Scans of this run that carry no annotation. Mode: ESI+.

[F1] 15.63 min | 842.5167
  (265.921;100)
  (577.486;54)
  (599.580;11)
  (697.427;23)
  (744.537;13)
  (745.540;3)

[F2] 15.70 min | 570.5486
  (135.093;10)
  (137.104;5)
  (149.095;5)
  (207.263;6)
  (225.183;40)
  (254.297;19)
  (272.301;100)
  (328.325;14)
  (496.535;10)
  (553.498;6)

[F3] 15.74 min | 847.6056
  (393.127;34)
  (499.343;29)
  (509.432;35)
  (662.188;76)
  (662.813;100)
  (735.579;28)
  (765.581;36)
  (789.443;34)
  (799.513;26)
  (829.818;74)

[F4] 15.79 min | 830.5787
  (524.654;21)
  (570.549;100)
  (571.495;36)
  (588.322;24)
  (743.579;65)
  (745.411;21)
  (771.458;52)
  (793.666;16)
  (811.693;30)
  (812.755;57)

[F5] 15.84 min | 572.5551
  (225.122;41)
  (226.179;38)
  (227.193;10)
  (254.264;16)
  (255.263;24)
  (272.289;69)
  (273.267;100)
  (274.304;27)
  (329.333;16)
  (497.532;14)

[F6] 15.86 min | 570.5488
  (121.064;5)
  (123.057;7)
  (135.075;9)
  (137.134;5)
  (149.167;7)
  (207.167;6)
  (225.146;50)
  (254.272;22)
  (272.281;100)
  (328.356;15)

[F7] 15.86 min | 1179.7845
  (591.062;43)
  (715.584;43)
  (734.773;32)
  (873.814;36)
  (874.735;100)
  (875.608;66)
  (951.864;48)
  (1123.963;37)
  (1127.865;40)
  (1134.214;31)

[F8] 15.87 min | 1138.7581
  (219.175;48)
  (286.991;20)
  (415.177;17)
  (563.229;100)
  (619.293;64)
  (675.355;77)
  (731.417;91)
  (787.480;41)
  (843.542;29)
  (874.544;25)

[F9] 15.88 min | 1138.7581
  (563.264;33)
  (619.359;36)
  (675.422;50)
  (729.131;93)
  (731.474;64)
  (785.005;100)
  (787.599;14)
  (840.965;74)
  (843.576;14)
  (897.384;19)

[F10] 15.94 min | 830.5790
  (266.156;15)
  (570.615;100)
  (734.931;11)
  (743.659;50)
  (756.671;13)
  (771.491;18)
  (772.813;16)
  (811.735;17)
  (812.707;33)
  (815.366;13)

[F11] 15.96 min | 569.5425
  (121.078;6)
  (135.115;9)
  (149.113;10)
  (207.192;6)
  (225.219;47)
  (253.245;22)
  (271.254;100)
  (327.390;11)
  (495.513;13)
  (513.457;5)

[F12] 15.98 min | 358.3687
  (87.970;12)
  (106.135;13)
  (270.275;7)
  (273.158;9)
  (282.210;7)
  (314.384;10)
  (316.187;6)
  (339.397;38)
  (340.326;100)
  (358.371;99)

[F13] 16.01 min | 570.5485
  (135.151;11)
  (149.086;9)
  (225.232;50)
  (226.229;20)
  (254.285;15)
  (272.319;100)
  (273.302;52)
  (328.403;9)
  (329.385;9)
  (497.576;9)

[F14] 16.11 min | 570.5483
  (121.070;7)
  (123.095;6)
  (135.023;11)
  (149.170;5)
  (225.180;47)
  (254.267;21)
  (271.340;5)
  (272.311;100)
  (328.340;10)
  (496.605;9)

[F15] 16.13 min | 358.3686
  (88.100;6)
  (102.098;5)
  (106.132;16)
  (144.982;8)
  (156.180;5)
  (299.320;8)
  (316.370;8)
  (339.409;37)
  (340.419;100)
  (348.423;20)

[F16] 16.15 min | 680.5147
  (184.053;2)
  (184.074;100)
  (185.077;30)
  (186.078;14)

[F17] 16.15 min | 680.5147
  (184.054;100)
  (185.058;32)
  (186.045;13)
  (662.408;5)
  (663.561;3)

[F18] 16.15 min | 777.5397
  (110.022;3)
  (120.966;13)
  (184.074;6)
  (207.999;100)
  (570.549;29)
  (592.531;11)

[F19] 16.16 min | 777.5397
  (184.090;6)
  (207.951;100)
  (461.267;5)
  (570.618;66)
  (592.544;33)
  (610.599;5)
  (678.596;3)
  (679.576;27)
  (690.466;73)
  (717.492;4)

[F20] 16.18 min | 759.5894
  (572.668;21)
  (573.835;13)
  (574.716;17)
  (618.468;7)
  (697.655;14)
  (699.709;19)
  (700.577;23)
  (701.537;100)
  (702.229;8)
  (741.841;10)

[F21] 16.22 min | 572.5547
  (225.213;45)
  (226.188;40)
  (254.224;20)
  (255.302;18)
  (272.279;85)
  (273.289;100)
  (274.290;25)
  (328.326;13)
  (329.383;14)
  (497.593;17)

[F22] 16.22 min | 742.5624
  (184.074;100)
  (211.125;7)
  (303.092;8)
  (304.858;9)
  (312.906;7)
  (323.974;9)
  (506.378;8)
  (566.774;7)
  (608.339;8)
  (644.041;7)

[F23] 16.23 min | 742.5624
  (184.071;100)
  (559.507;17)
  (570.634;18)
  (611.432;12)
  (618.475;86)
  (683.612;40)
  (707.455;12)
  (724.405;27)
  (725.519;15)
  (732.906;17)

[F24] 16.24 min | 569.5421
  (123.159;7)
  (135.094;10)
  (149.120;5)
  (153.155;6)
  (157.130;8)
  (225.166;49)
  (253.282;22)
  (271.261;100)
  (327.304;17)
  (495.549;6)

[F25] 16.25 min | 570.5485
  (123.094;7)
  (135.022;11)
  (149.102;7)
  (225.123;46)
  (226.162;14)
  (254.240;20)
  (272.259;100)
  (273.272;37)
  (328.327;12)
  (496.563;8)

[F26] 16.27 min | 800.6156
  (146.983;10)
  (184.075;18)
  (330.332;9)
  (460.257;17)
  (461.256;13)
  (470.263;22)
  (570.555;13)
  (617.460;18)
  (712.489;91)
  (713.493;100)

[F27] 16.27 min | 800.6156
  (231.088;6)
  (459.241;11)
  (460.374;13)
  (461.395;11)
  (511.284;7)
  (570.678;11)
  (712.509;100)
  (713.520;55)
  (741.517;27)
  (781.657;6)

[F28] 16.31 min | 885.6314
  (315.218;12)
  (316.158;87)
  (570.558;100)
  (624.692;11)
  (625.624;19)
  (787.653;11)
  (803.666;18)
  (825.562;18)
  (867.483;13)
  (868.786;11)

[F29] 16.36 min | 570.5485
  (121.107;5)
  (135.074;12)
  (149.115;5)
  (225.239;48)
  (254.316;20)
  (271.316;4)
  (272.332;100)
  (282.984;4)
  (328.346;15)
  (496.697;12)

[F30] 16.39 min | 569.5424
  (123.129;7)
  (135.108;11)
  (149.060;5)
  (157.088;5)
  (207.174;6)
  (225.147;47)
  (253.218;23)
  (271.212;100)
  (327.250;9)
  (495.535;12)

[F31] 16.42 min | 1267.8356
  (693.449;23)
  (745.517;27)
  (749.406;27)
  (899.732;35)
  (1071.740;38)
  (1191.859;52)
  (1193.551;38)
  (1210.741;67)
  (1211.650;100)
  (1250.103;25)

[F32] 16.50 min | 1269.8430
  (817.705;28)
  (986.790;22)
  (1003.768;28)
  (1024.900;23)
  (1136.483;44)
  (1151.666;21)
  (1193.774;100)
  (1211.907;28)
  (1213.964;25)
  (1252.976;19)

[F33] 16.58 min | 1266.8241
  (1096.533;74)
  (1097.413;56)
  (1151.551;64)
  (1152.565;42)
  (1153.823;50)
  (1182.676;85)
  (1191.865;52)
  (1209.906;67)
  (1210.744;100)
  (1224.028;43)

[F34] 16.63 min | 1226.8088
  (99.987;5)
  (203.108;15)
  (219.176;10)
  (259.170;100)
  (323.964;5)
  (414.681;5)
  (597.455;5)
  (796.481;5)
  (813.829;5)
  (1191.771;5)

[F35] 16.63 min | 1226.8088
  (259.077;31)
  (841.618;44)
  (843.610;35)
  (897.635;47)
  (899.671;64)
  (989.643;89)
  (1007.595;100)
  (1045.707;65)
  (1063.764;30)
  (1101.843;31)

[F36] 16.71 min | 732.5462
  (184.012;100)
  (184.999;28)
  (185.994;11)

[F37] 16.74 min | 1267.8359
  (752.578;23)
  (905.503;23)
  (983.521;14)
  (989.375;18)
  (1002.473;22)
  (1041.677;100)
  (1093.901;15)
  (1096.141;20)
  (1097.750;44)
  (1186.088;14)

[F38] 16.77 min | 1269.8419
  (929.299;33)
  (942.638;42)
  (985.643;41)
  (992.174;45)
  (1041.622;93)
  (1042.688;100)
  (1043.980;39)
  (1098.097;38)
  (1099.020;32)
  (1211.365;97)

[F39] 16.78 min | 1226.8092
  (875.677;3)
  (931.650;4)
  (985.449;6)
  (1041.476;34)
  (1096.105;4)
  (1097.062;16)
  (1097.721;48)
  (1151.729;3)
  (1153.513;100)
  (1154.743;3)

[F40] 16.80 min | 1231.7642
  (921.684;100)
  (922.675;63)
  (953.700;76)
  (954.696;51)
  (1175.858;48)
  (1176.843;52)

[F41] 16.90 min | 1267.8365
  (717.411;36)
  (801.491;25)
  (984.952;45)
  (985.620;70)
  (1025.451;39)
  (1041.766;100)
  (1137.961;45)
  (1153.821;29)
  (1210.037;28)
  (1265.818;47)

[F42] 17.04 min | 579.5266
  (237.232;19)
  (238.256;18)
  (239.184;50)
  (240.223;42)
  (248.268;23)
  (265.231;67)
  (266.331;100)
  (267.236;40)
  (322.272;18)
  (505.537;22)

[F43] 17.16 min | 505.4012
  (251.260;29)
  (294.949;14)
  (295.849;12)
  (329.291;18)
  (362.272;15)
  (445.430;42)
  (487.546;71)
  (488.433;100)
  (493.587;22)
  (496.800;61)

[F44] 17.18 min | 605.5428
  (135.093;16)
  (149.188;12)
  (247.207;25)
  (248.252;22)
  (265.256;100)
  (266.239;98)
  (267.246;17)
  (321.336;17)
  (322.271;22)
  (530.638;20)

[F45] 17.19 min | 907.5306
  (269.000;3)
  (286.983;100)
  (463.245;3)
  (625.339;10)
  (643.671;3)
  (889.600;4)

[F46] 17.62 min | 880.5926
  (624.050;3)
  (740.595;22)
  (793.455;100)
  (794.412;3)
  (798.495;4)
  (820.526;19)
  (821.597;4)
  (822.589;11)
  (844.635;3)
  (861.853;3)

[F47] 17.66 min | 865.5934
  (427.206;17)
  (582.244;26)
  (680.569;100)
  (689.713;22)
  (740.489;22)
  (753.476;23)
  (780.618;49)
  (819.528;31)
  (847.763;33)
  (848.676;17)

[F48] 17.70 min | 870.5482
  (95.086;3)
  (120.966;10)
  (168.027;24)
  (265.253;2)
  (266.004;100)
  (605.551;27)
  (627.534;5)

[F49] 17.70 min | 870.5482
  (265.936;100)
  (605.512;59)
  (606.240;3)
  (627.494;7)
  (725.455;25)
  (772.562;15)

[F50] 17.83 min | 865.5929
  (579.128;10)
  (583.224;17)
  (675.474;12)
  (679.730;17)
  (680.644;100)
  (724.207;15)
  (764.574;12)
  (780.761;21)
  (805.791;27)
  (847.902;11)

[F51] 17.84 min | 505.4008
  (368.727;21)
  (370.995;23)
  (391.230;19)
  (421.044;22)
  (423.023;14)
  (447.018;29)
  (486.961;20)
  (487.839;48)
  (488.499;100)
  (496.924;37)

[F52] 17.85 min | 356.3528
  (88.075;42)
  (174.127;89)
  (179.210;64)
  (249.304;95)
  (271.144;27)
  (295.714;39)
  (329.288;100)
  (339.377;58)
  (347.261;35)
  (356.351;99)

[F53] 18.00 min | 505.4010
  (327.845;25)
  (333.977;28)
  (377.885;35)
  (445.432;53)
  (446.416;25)
  (447.385;37)
  (486.371;37)
  (487.460;100)
  (488.555;92)
  (496.868;49)

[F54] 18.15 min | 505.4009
  (263.311;23)
  (318.260;18)
  (329.235;19)
  (371.077;20)
  (390.691;17)
  (445.485;24)
  (447.393;39)
  (487.396;100)
  (488.353;65)
  (496.874;31)

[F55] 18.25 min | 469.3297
  (329.088;100)
  (332.129;5)
  (337.189;5)
  (338.317;6)
  (343.156;5)
  (368.285;36)
  (369.411;7)
  (411.283;9)
  (451.399;14)
  (452.283;17)

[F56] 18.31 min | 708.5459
  (184.074;100)
  (185.077;28)
  (186.078;12)

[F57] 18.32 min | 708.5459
  (184.036;100)
  (185.050;27)
  (186.078;15)

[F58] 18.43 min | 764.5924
  (184.010;63)
  (478.468;3)
  (524.143;9)
  (579.611;9)
  (584.637;5)
  (623.474;100)
  (706.458;69)
  (734.599;7)
  (735.225;6)
  (746.674;21)

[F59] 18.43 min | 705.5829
  (184.074;100)
  (185.077;28)
  (186.078;14)

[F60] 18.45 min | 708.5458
  (184.074;100)
  (185.077;27)
  (186.078;13)

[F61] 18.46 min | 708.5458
  (184.040;100)
  (185.040;30)
  (186.056;12)

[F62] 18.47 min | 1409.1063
  (702.786;4)
  (703.643;55)
  (704.635;5)
  (705.963;14)
  (706.603;66)
  (720.729;7)
  (887.017;4)
  (887.986;6)
  (889.572;100)

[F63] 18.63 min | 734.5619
  (184.047;100)
  (185.071;31)
  (186.081;12)

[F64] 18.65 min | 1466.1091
  (732.599;63)
  (733.614;100)
  (734.598;60)
  (746.520;9)
  (747.638;15)
  (748.630;10)
  (915.587;4)
  (916.611;7)
  (917.702;4)
  (1407.172;5)

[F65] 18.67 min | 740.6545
  (184.053;100)
  (185.049;29)
  (186.077;11)
  (599.668;3)
  (721.882;4)
  (722.696;16)

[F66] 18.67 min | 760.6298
  (146.982;14)
  (184.074;10)
  (537.572;3)
  (555.582;3)
  (577.564;100)
  (701.557;45)
  (760.631;3)

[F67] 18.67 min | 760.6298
  (184.068;4)
  (577.605;8)
  (700.807;14)
  (701.676;100)
  (702.314;44)

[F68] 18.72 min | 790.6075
  (184.105;19)
  (524.388;3)
  (591.710;3)
  (605.663;12)
  (649.608;23)
  (731.950;6)
  (732.679;100)
  (755.636;2)

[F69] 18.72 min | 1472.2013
  (732.582;52)
  (733.591;79)
  (734.570;42)
  (738.587;43)
  (739.654;62)
  (740.643;24)
  (915.040;8)
  (915.675;40)
  (916.634;100)
  (917.617;61)

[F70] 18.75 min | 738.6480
  (184.045;100)
  (185.040;17)
  (721.649;15)

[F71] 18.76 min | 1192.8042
  (897.660;45)
  (951.518;29)
  (989.764;39)
  (1006.740;35)
  (1007.585;66)
  (1045.718;47)
  (1063.340;100)
  (1101.792;30)
  (1119.020;57)
  (1119.714;84)

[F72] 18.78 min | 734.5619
  (184.073;100)
  (185.054;27)
  (186.038;11)
  (482.446;3)

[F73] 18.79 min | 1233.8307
  (689.270;16)
  (754.568;34)
  (780.837;30)
  (781.709;10)
  (841.696;13)
  (989.802;20)
  (1101.618;12)
  (1175.984;21)
  (1177.034;100)
  (1178.086;53)

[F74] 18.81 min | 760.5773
  (184.083;60)
  (185.056;14)
  (186.050;4)
  (577.698;4)
  (700.759;6)
  (701.633;100)

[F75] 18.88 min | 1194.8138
  (219.175;45)
  (415.176;12)
  (563.229;100)
  (619.292;59)
  (675.354;65)
  (729.292;16)
  (731.417;76)
  (787.479;28)
  (843.542;26)
  (899.605;27)

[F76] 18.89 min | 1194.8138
  (563.338;23)
  (619.406;29)
  (675.456;46)
  (729.230;74)
  (731.539;68)
  (784.611;57)
  (785.433;52)
  (840.852;100)
  (897.003;53)
  (899.651;13)

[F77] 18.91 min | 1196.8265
  (219.175;61)
  (563.229;71)
  (564.232;100)
  (565.235;45)
  (619.291;34)
  (620.295;61)
  (676.358;62)
  (677.361;42)
  (732.421;73)
  (733.424;57)

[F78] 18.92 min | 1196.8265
  (729.212;61)
  (730.238;67)
  (731.389;56)
  (732.477;70)
  (785.180;82)
  (786.256;98)
  (841.533;60)
  (842.399;100)
  (897.195;45)
  (898.431;50)

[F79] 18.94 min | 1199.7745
  (732.427;4)
  (733.460;5)
  (734.499;5)
  (787.519;5)
  (788.505;5)
  (844.471;5)
  (899.672;15)
  (900.643;8)
  (921.742;100)
  (922.708;48)

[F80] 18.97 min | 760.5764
  (184.053;2)
  (184.074;100)
  (185.077;25)
  (186.078;10)
  (577.568;2)

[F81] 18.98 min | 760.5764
  (184.018;100)
  (185.042;28)
  (186.006;10)
  (701.548;21)

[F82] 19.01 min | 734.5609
  (184.062;100)
  (185.057;30)
  (186.065;12)

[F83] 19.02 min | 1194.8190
  (563.320;34)
  (619.399;46)
  (675.469;68)
  (729.272;97)
  (731.533;100)
  (784.733;74)
  (785.431;74)
  (840.466;38)
  (841.340;97)
  (896.946;81)

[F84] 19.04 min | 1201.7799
  (899.732;4)
  (900.763;9)
  (901.864;3)
  (921.743;27)
  (922.730;100)
  (923.723;36)
  (924.713;5)

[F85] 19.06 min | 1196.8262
  (676.407;49)
  (729.131;51)
  (730.278;65)
  (731.433;57)
  (732.463;58)
  (785.303;70)
  (786.274;83)
  (787.254;62)
  (842.322;100)
  (843.347;50)

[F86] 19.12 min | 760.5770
  (184.055;100)
  (185.015;22)
  (186.042;6)
  (700.864;4)
  (701.620;33)

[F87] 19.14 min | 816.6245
  (103.897;5)
  (146.982;9)
  (184.074;40)
  (207.999;5)
  (296.739;5)
  (473.560;6)
  (553.724;6)
  (631.567;25)
  (734.471;100)
  (790.705;5)

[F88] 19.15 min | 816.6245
  (631.544;99)
  (632.275;4)
  (675.592;11)
  (734.539;44)
  (756.298;8)
  (757.967;24)
  (758.635;100)
  (797.619;3)
  (798.499;4)
  (799.561;5)

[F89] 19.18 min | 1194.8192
  (563.230;23)
  (619.339;32)
  (675.370;54)
  (729.193;71)
  (731.447;69)
  (785.148;100)
  (787.441;16)
  (840.704;56)
  (841.461;52)
  (897.329;37)

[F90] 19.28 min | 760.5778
  (167.980;4)
  (184.074;100)
  (185.077;24)
  (185.991;2)
  (186.078;9)
  (413.207;3)
  (478.232;4)
  (506.264;3)
  (577.567;3)
  (717.446;3)

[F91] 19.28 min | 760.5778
  (184.076;100)
  (185.086;26)
  (186.078;8)
  (413.332;6)
  (441.381;5)
  (456.337;3)
  (478.339;15)
  (506.320;11)
  (701.705;21)
  (717.563;8)

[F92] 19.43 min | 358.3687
  (106.101;70)
  (128.145;43)
  (137.096;27)
  (164.088;78)
  (236.224;23)
  (245.171;34)
  (248.279;39)
  (266.260;100)
  (283.308;26)
  (299.224;40)

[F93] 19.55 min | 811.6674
  (167.980;11)
  (184.074;100)
  (185.077;23)
  (185.991;7)
  (186.079;8)
  (207.999;11)
  (463.219;7)
  (464.231;8)
  (529.250;11)
  (768.471;8)

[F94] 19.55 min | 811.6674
  (184.084;3)
  (506.281;3)
  (528.308;4)
  (529.391;4)
  (627.599;2)
  (714.702;7)
  (752.782;5)
  (753.663;100)
  (776.544;4)
  (794.430;8)

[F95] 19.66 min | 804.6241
  (605.706;91)
  (619.577;29)
  (631.638;23)
  (663.627;35)
  (738.687;5)
  (744.400;4)
  (745.584;14)
  (746.630;100)
  (761.655;6)
  (768.942;4)

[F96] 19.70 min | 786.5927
  (184.031;100)
  (185.021;21)
  (186.106;5)
  (504.241;5)
  (506.324;3)
  (726.566;9)
  (727.528;13)
  (743.660;3)

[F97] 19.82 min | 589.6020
  (139.906;6)
  (251.210;7)
  (265.185;11)
  (459.464;6)
  (505.679;9)
  (513.669;53)
  (514.733;6)
  (531.550;100)
  (571.080;11)
  (572.300;12)

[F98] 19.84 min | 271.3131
  (79.112;7)
  (82.112;91)
  (101.073;10)
  (107.135;15)
  (121.107;38)
  (135.174;58)
  (184.182;11)
  (254.179;100)

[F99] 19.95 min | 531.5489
  (100.000;4)
  (105.001;7)
  (120.104;4)
  (259.315;10)
  (270.742;4)
  (271.313;100)
  (289.323;18)
  (314.209;4)
  (325.933;3)
  (434.191;4)

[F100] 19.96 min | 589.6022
  (183.094;11)
  (248.163;4)
  (261.250;7)
  (265.222;16)
  (496.071;7)
  (513.605;100)
  (531.574;61)
  (533.431;9)
  (536.609;15)
  (571.584;18)

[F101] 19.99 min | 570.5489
  (121.117;5)
  (123.124;5)
  (135.130;10)
  (149.110;6)
  (225.167;45)
  (254.272;22)
  (271.339;4)
  (272.294;100)
  (328.330;15)
  (496.593;13)

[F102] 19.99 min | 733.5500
  (120.966;48)
  (145.998;5)
  (164.009;100)
  (184.074;5)
  (401.207;4)
  (448.283;7)
  (570.549;78)
  (592.530;78)
  (690.507;23)
  (733.550;6)

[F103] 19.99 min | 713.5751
  (308.054;2)
  (405.848;2)
  (555.832;2)
  (570.548;11)
  (571.550;14)
  (572.476;4)
  (572.554;100)

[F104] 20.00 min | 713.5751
  (570.609;10)
  (571.678;16)
  (572.582;100)

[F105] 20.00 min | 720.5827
  (184.074;100)
  (185.077;29)
  (186.078;11)

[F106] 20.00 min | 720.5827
  (184.005;100)
  (185.022;31)
  (186.033;13)

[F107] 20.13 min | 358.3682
  (145.160;13)
  (174.132;8)
  (205.221;2)
  (214.265;3)
  (230.290;6)
  (266.300;3)
  (298.355;9)
  (316.005;5)
  (330.324;3)
  (340.389;100)

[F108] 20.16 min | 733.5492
  (120.966;34)
  (145.998;4)
  (164.009;100)
  (184.074;31)
  (185.077;4)
  (448.283;7)
  (570.549;59)
  (592.531;80)
  (690.508;41)
  (733.552;21)

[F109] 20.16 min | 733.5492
  (163.968;7)
  (184.051;5)
  (570.636;3)
  (591.913;2)
  (592.613;40)
  (609.608;2)
  (610.691;4)
  (675.547;11)
  (690.502;100)
  (691.147;3)

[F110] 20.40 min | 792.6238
  (104.108;5)
  (146.982;9)
  (164.009;4)
  (184.073;100)
  (262.255;5)
  (373.201;4)
  (587.538;5)
  (609.527;4)
  (651.533;15)
  (733.515;14)

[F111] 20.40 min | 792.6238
  (184.038;10)
  (606.807;11)
  (607.623;42)
  (612.731;6)
  (651.038;9)
  (651.645;78)
  (733.542;81)
  (734.653;100)
  (749.621;15)
  (774.784;6)

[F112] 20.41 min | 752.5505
  (364.233;69)
  (365.259;100)
  (366.315;48)
  (387.268;27)
  (388.275;57)
  (389.285;38)
  (390.269;27)
  (391.246;42)
  (392.235;22)
  (734.564;49)

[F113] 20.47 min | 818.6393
  (184.120;34)
  (478.388;7)
  (578.478;7)
  (633.670;12)
  (677.560;29)
  (757.575;6)
  (758.662;23)
  (759.687;12)
  (760.694;100)
  (772.634;6)

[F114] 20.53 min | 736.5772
  (184.074;100)
  (185.078;27)
  (186.078;12)

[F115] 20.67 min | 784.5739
  (599.630;2)
  (600.625;12)
  (601.610;7)
  (723.843;11)
  (724.864;100)
  (725.823;65)

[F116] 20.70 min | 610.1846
  (91.058;11)
  (149.045;19)
  (221.085;28)
  (239.096;26)
  (285.011;43)
  (299.063;31)
  (355.071;100)
  (400.986;13)
  (415.038;12)
  (418.996;12)

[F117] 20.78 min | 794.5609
  (184.009;15)
  (651.610;8)
  (652.585;21)
  (653.567;100)

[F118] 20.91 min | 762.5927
  (167.980;4)
  (184.074;100)
  (185.077;23)
  (185.991;3)
  (186.078;9)
  (441.239;3)
  (480.248;2)
  (506.263;3)
  (719.465;3)

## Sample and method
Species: Homo sapiens
Instrument: LTQ Orbitrap Velos
Study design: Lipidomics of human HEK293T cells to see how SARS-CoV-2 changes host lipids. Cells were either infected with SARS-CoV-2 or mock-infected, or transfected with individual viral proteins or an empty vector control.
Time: 48 h
Material: cells
Treatment: viral protein orf8 plasmid
Strain: HEK293T
Title: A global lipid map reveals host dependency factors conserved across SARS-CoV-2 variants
